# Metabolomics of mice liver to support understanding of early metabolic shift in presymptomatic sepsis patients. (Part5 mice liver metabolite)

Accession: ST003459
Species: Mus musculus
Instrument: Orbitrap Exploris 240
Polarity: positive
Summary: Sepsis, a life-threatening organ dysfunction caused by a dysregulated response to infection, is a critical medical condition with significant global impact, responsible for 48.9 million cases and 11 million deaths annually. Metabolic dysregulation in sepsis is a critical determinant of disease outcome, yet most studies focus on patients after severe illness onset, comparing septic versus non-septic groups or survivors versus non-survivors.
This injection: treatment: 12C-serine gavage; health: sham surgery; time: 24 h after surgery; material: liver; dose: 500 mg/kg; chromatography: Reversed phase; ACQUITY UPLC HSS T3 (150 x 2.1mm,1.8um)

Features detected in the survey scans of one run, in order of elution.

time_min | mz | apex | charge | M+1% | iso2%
11.76 | 521.773 | 8.1e4 | - | - | -
11.77 | 113.096 | 7.6e4 | - | - | -
11.77 | 193.970 | 7.3e4 | - | - | -
11.77 | 144.102 | 6.1e4 | - | - | -
11.78 | 658.510 | 5.6e5 | - | - | -
11.78 | 311.164 | 8.2e4 | - | - | -
11.78 | 470.812 | 7.6e4 | - | - | -
11.78 | 241.180 | 7.4e4 | - | - | -
11.79 | 619.528 | 7.5e4 | - | - | -
11.79 | 97.101 | 7.2e4 | - | - | -
11.79 | 193.159 | 6.6e4 | - | - | -
11.80 | 189.112 | 8.5e4 | - | - | -
11.82 | 473.399 | 1.5e5 | - | - | -
11.82 | 193.122 | 7.3e4 | - | - | -
11.83 | 614.484 | 7.1e5 | 1 | 40 | -
11.83 | 369.384 | 1.9e5 | - | - | -
11.83 | 85.101 | 6.6e4 | - | - | -
11.84 | 430.389 | 7.5e5 | 1 | 26 | -
11.84 | 444.405 | 9.3e4 | - | - | -
11.84 | 129.055 | 9.2e4 | - | - | -
11.84 | 469.295 | 8.1e4 | - | - | -
11.84 | 573.358 | 7.4e4 | - | - | -
11.84 | 70.073 | 6.7e4 | - | - | -
11.84 | 244.227 | 6.5e4 | - | - | -
11.84 | 608.385 | 6.4e4 | - | - | -
11.84 | 337.932 | 6.1e4 | - | - | -
11.84 | 361.222 | 6.0e4 | - | - | -
11.85 | 491.309 | 7.8e4 | - | - | -
11.86 | 449.360 | 1.2e5 | - | - | -
11.86 | 271.206 | 8.9e4 | - | - | -
11.87 | 143.107 | 6.5e4 | - | - | -
11.88 | 730.531 | 1.1e5 | - | - | -
11.89 | 149.961 | 7.4e5 | - | - | -
11.89 | 490.426 | 5.7e5 | 1 | 32 | -
11.89 | 548.452 | 3.1e5 | - | - | -
11.89 | 427.378 | 3.0e5 | - | - | -
11.89 | 682.487 | 2.9e5 | - | - | -
11.89 | 376.342 | 2.6e5 | - | - | -
11.89 | 686.505 | 2.5e5 | 1 | 38 | -
11.89 | 521.830 | 2.1e5 | - | - | -
11.89 | 557.348 | 1.6e5 | - | - | -
11.89 | 477.301 | 1.4e5 | - | - | -
11.89 | 579.362 | 1.4e5 | - | - | -
11.89 | 359.243 | 1.4e5 | - | - | -
11.89 | 380.337 | 1.3e5 | - | - | -
11.89 | 253.180 | 1.3e5 | - | - | -
11.89 | 258.215 | 1.3e5 | - | - | -
11.89 | 716.437 | 1.3e5 | - | - | -
11.89 | 315.134 | 1.2e5 | - | - | -
11.89 | 551.345 | 1.2e5 | - | - | -
11.89 | 136.990 | 1.2e5 | - | - | -
11.89 | 152.969 | 1.2e5 | - | - | -
11.89 | 564.359 | 1.2e5 | - | - | -
11.89 | 244.191 | 1.2e5 | - | - | -
11.89 | 420.319 | 1.1e5 | - | - | -
11.89 | 402.358 | 1.1e5 | - | - | -
11.89 | 624.236 | 1.1e5 | - | - | -
11.89 | 144.983 | 1.0e5 | - | - | -
11.89 | 617.385 | 9.9e4 | - | - | -
11.89 | 517.778 | 9.9e4 | - | - | -
11.89 | 84.044 | 9.6e4 | - | - | -
11.89 | 804.488 | 9.4e4 | - | - | -
11.89 | 135.080 | 9.3e4 | - | - | -
11.89 | 213.160 | 9.2e4 | - | - | -
11.89 | 297.242 | 8.9e4 | - | - | -
11.89 | 103.050 | 8.7e4 | - | - | -
11.89 | 632.277 | 8.7e4 | - | - | -
11.89 | 291.195 | 8.6e4 | - | - | -
11.89 | 197.117 | 8.2e4 | - | - | -
11.90 | 287.149 | 8.2e4 | - | - | -
11.90 | 196.126 | 7.3e4 | - | - | -
11.91 | 377.229 | 2.5e5 | - | - | -
11.91 | 279.232 | 7.9e4 | - | - | -
11.93 | 270.279 | 1.4e5 | - | - | -
11.93 | 348.275 | 9.4e4 | - | - | -
11.93 | 125.032 | 9.3e4 | - | - | -
11.93 | 290.926 | 9.3e4 | - | - | -
11.93 | 193.143 | 9.2e4 | - | - | -
11.93 | 189.112 | 7.7e4 | - | - | -
11.93 | 119.085 | 6.4e4 | - | - | -
11.93 | 193.970 | 6.3e4 | - | - | -
11.93 | 89.964 | 6.3e4 | - | - | -
11.95 | 642.479 | 2.6e5 | - | - | -
11.95 | 271.206 | 1.1e5 | - | - | -
11.95 | 331.889 | 7.1e4 | - | - | -
11.95 | 600.697 | 6.8e4 | - | - | -
11.95 | 200.165 | 6.5e4 | - | - | -
11.96 | 595.372 | 8.8e4 | - | - | -
11.96 | 537.463 | 6.1e4 | - | - | -
11.97 | 438.379 | 6.0e5 | - | - | -
11.97 | 303.253 | 7.2e4 | - | - | -
11.97 | 154.123 | 6.5e4 | - | - | -
11.97 | 469.329 | 6.2e4 | - | - | -
11.97 | 211.094 | 6.2e4 | - | - | -
11.98 | 394.353 | 2.5e5 | - | - | -
11.98 | 322.272 | 1.0e5 | - | - | -
11.98 | 183.138 | 8.1e4 | - | - | -
11.98 | 135.102 | 6.8e4 | - | - | -
11.99 | 300.290 | 3.9e5 | 1 | 18 | -
11.99 | 388.394 | 2.4e5 | 1 | 27 | -
